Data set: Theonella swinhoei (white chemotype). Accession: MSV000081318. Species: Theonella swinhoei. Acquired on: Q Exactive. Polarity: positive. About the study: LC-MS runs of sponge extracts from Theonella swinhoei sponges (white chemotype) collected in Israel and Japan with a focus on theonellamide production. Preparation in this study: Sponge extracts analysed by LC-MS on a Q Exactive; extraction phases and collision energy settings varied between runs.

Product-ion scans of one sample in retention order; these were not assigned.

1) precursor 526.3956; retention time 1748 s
57.071   32; 71.086   33; 89.060   145; 133.086   44; 227.200   999; 228.204   242

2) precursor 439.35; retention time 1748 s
99.117   46; 117.091   57; 133.086   999; 134.089   45; 141.164   64; 177.112   202; 185.189   51; 195.122   38; 227.200   165; 229.216   42; 239.148   35; 283.175   54

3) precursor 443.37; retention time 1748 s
95.086   57; 109.101   42; 117.091   64; 133.086   999; 134.089   353; 135.090   53; 141.164   48; 142.167   40; 149.044   42; 167.055   49; 177.112   172; 178.116   108; 185.189   43; 186.193   43; 284.178   42; 359.028   159

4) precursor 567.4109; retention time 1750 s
89.060   103; 133.086   50; 227.200   999; 228.204   266

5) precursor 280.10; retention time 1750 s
118.943   67; 136.953   46; 149.023   999; 150.027   98; 160.989   145; 179.000   340

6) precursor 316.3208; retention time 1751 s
57.071   109; 70.066   54; 71.086   98; 85.102   64; 88.076   218; 106.087   550; 107.090   22; 298.310   33; 316.321   999

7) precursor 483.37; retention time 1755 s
133.086   155; 177.112   34; 184.073   55; 227.200   999; 228.204   176

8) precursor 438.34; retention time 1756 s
99.117   43; 117.091   61; 133.086   999; 141.164   67; 177.112   219; 185.190   52; 195.123   37; 227.200   512; 228.204   134; 229.217   46; 239.149   39; 283.174   51

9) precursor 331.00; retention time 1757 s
71.086   30; 74.061   36; 98.985   999; 122.081   137; 174.992   54; 176.989   51; 223.064   84; 225.043   32; 227.200   75; 284.295   45

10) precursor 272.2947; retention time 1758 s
55.055   74; 57.071   652; 58.066   211; 62.061   643; 67.055   74; 69.071   198; 71.086   597; 72.045   122; 72.090   46; 81.070   186; 83.086   157; 85.065   46; 85.102   377; 89.060   79; 90.055   413; 93.070   63; 95.086   247; 97.065   45; 97.102   123; 103.076   74; 107.086   74; 109.102   156; 111.117   40; 119.086   41; 121.101   88; 123.117   100; 133.101   48; 135.117   76; 149.132   67; 188.924   85; 191.086   102; 244.263   249; 245.266   51; 254.248   124; 254.284   57; 272.294   999

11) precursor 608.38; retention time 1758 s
133.086   665; 135.117   218; 139.112   93; 149.023   160; 149.132   152; 153.127   95; 157.086   131; 157.122   319; 163.148   132; 167.055   84; 169.026   999; 173.060   98; 175.075   50; 175.133   573; 177.112   198; 213.052   318; 219.211   194; 225.042   95; 227.200   232; 231.062   49; 233.174   196; 237.221   97; 239.095   290; 257.079   204; 275.087   93; 285.009   400; 299.061   263; 301.104   173; 307.263   51; 313.274   47; 339.289   55; 344.977   51; 355.069   529; 418.992   90; 591.349   96; 606.372   91

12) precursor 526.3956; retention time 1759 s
57.071   32; 89.060   109; 133.086   38; 227.200   999; 228.204   238

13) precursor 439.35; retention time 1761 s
117.091   38; 133.086   706; 134.089   43; 141.164   37; 177.112   148; 185.190   34; 227.200   999; 228.204   184; 283.175   32

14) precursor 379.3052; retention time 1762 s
57.071   229; 71.086   276; 73.066   51; 83.086   44; 85.102   271; 89.060   999; 90.064   44; 133.086   183; 227.200   76

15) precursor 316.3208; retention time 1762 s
57.071   91; 70.066   44; 71.086   75; 85.102   50; 88.076   170; 102.092   16; 106.087   404; 107.090   14; 187.112   20; 298.310   38; 316.321   999

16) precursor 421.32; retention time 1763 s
89.060   582; 127.112   35; 133.086   222; 149.023   235; 227.200   999; 228.204   173

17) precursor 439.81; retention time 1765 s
133.086   431; 134.089   32; 141.164   37; 177.112   95; 227.200   999; 228.204   177

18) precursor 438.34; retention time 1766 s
133.086   281; 177.112   60; 227.200   999; 228.204   199

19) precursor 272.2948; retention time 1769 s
55.055   69; 57.034   51; 57.071   615; 58.066   195; 62.061   611; 67.055   86; 69.071   197; 71.050   45; 71.086   552; 72.045   110; 81.070   211; 83.086   158; 85.065   59; 85.102   342; 89.060   54; 90.056   418; 93.070   59; 95.086   271; 97.102   135; 103.076   62; 105.070   45; 107.086   69; 109.102   180; 111.117   51; 121.101   92; 123.117   126; 133.101   55; 135.117   77; 149.132   50; 188.925   68; 244.263   245; 245.266   48; 254.248   104; 254.284   57; 255.174   77; 272.294   999

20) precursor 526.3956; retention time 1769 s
57.071   31; 89.060   120; 133.086   44; 227.200   999; 228.204   200

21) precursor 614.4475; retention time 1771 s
59.050   39; 89.060   162; 133.086   52; 227.200   999; 228.204   216

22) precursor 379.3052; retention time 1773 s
57.071   254; 71.086   289; 73.066   50; 83.086   36; 85.102   262; 89.060   999; 90.064   40; 129.018   163; 133.086   198; 185.081   58; 213.185   40; 227.200   111

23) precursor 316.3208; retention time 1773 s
57.071   79; 69.071   13; 70.066   40; 71.086   62; 85.102   47; 88.076   154; 91.055   16; 95.086   14; 102.092   15; 106.087   344; 107.090   15; 109.102   10; 225.043   11; 296.294   11; 298.310   53; 299.313   10; 316.321   999

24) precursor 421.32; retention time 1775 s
89.060   233; 133.086   97; 149.023   163; 227.200   999; 228.204   173

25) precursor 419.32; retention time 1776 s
89.060   128; 133.086   79; 149.023   195; 227.200   999; 228.204   52

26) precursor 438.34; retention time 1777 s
133.086   119; 227.201   999; 228.204   221

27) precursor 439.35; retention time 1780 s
133.086   131; 227.200   999; 228.204   179

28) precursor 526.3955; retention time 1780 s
57.071   31; 89.060   104; 133.086   38; 227.200   999; 228.204   213

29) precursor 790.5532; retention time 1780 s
59.050   31; 87.045   40; 89.060   243; 113.060   30; 133.086   58; 227.200   999; 228.204   172

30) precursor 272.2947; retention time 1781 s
55.055   44; 57.071   555; 58.066   177; 58.074   29; 62.061   671; 67.055   45; 69.071   126; 71.086   519; 72.045   79; 72.090   33; 81.070   121; 83.086   106; 85.065   36; 85.102   314; 89.060   40; 90.056   305; 93.070   36; 95.086   148; 97.102   90; 103.076   38; 107.086   52; 109.102   108; 111.044   36; 121.101   53; 123.117   77; 133.101   30; 135.117   52; 149.133   32; 161.133   34; 188.924   33; 244.264   186; 245.266   33; 254.248   80; 254.284   56; 255.175   74; 272.294   999

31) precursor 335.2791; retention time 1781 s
57.071   254; 71.086   277; 73.065   34; 83.086   32; 85.102   279; 89.060   999; 90.064   44; 133.086   170; 227.201   37

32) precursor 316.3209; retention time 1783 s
57.071   76; 69.071   10; 70.066   39; 71.086   60; 81.070   11; 85.102   55; 88.076   140; 95.086   11; 102.092   14; 106.087   331; 109.101   11; 298.310   46; 316.321   999

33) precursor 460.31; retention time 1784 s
98.985   65; 103.076   117; 109.101   48; 117.091   33; 121.065   40; 125.000   639; 133.086   305; 134.090   32; 149.045   34; 167.055   31; 169.026   322; 177.113   55; 213.052   60; 227.200   999; 228.204   170; 231.063   30; 236.149   51; 257.079   33; 319.115   36; 359.028   187; 458.315   38

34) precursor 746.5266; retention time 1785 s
89.060   233; 133.086   59; 227.200   999; 228.204   182

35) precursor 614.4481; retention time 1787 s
59.050   40; 89.060   147; 133.086   39; 227.200   999; 228.204   258

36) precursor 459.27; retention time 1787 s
98.985   53; 103.076   116; 109.101   44; 117.091   31; 121.065   41; 125.000   594; 133.086   334; 169.026   267; 177.112   48; 213.052   54; 227.201   999; 228.204   137; 231.062   31; 236.149   44; 319.115   32; 457.314   149

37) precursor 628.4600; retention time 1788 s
103.076   121; 227.200   999; 228.204   163

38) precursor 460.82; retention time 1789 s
98.984   42; 103.076   106; 109.102   47; 125.000   443; 133.086   255; 169.026   185; 177.112   31; 213.053   40; 227.200   999; 228.204   172; 236.149   48; 299.061   35; 359.028   124; 458.315   38

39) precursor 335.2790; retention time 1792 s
57.071   253; 71.086   293; 83.086   32; 85.102   277; 89.060   999; 90.064   56; 133.086   145; 254.889   33

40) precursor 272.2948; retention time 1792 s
55.055   33; 57.071   550; 58.066   142; 62.061   693; 67.055   40; 69.071   104; 71.050   30; 71.086   508; 72.045   61; 72.090   24; 81.070   104; 83.086   91; 85.102   293; 89.060   34; 90.056   297; 93.070   36; 95.086   122; 97.102   81; 101.060   27; 103.076   29; 107.086   36; 109.102   94; 111.044   30; 111.117   29; 121.101   50; 123.117   56; 133.101   32; 135.117   32; 149.132   27; 188.924   34; 244.263   146; 245.267   30; 254.248   74; 254.284   44; 255.175   27; 272.294   999
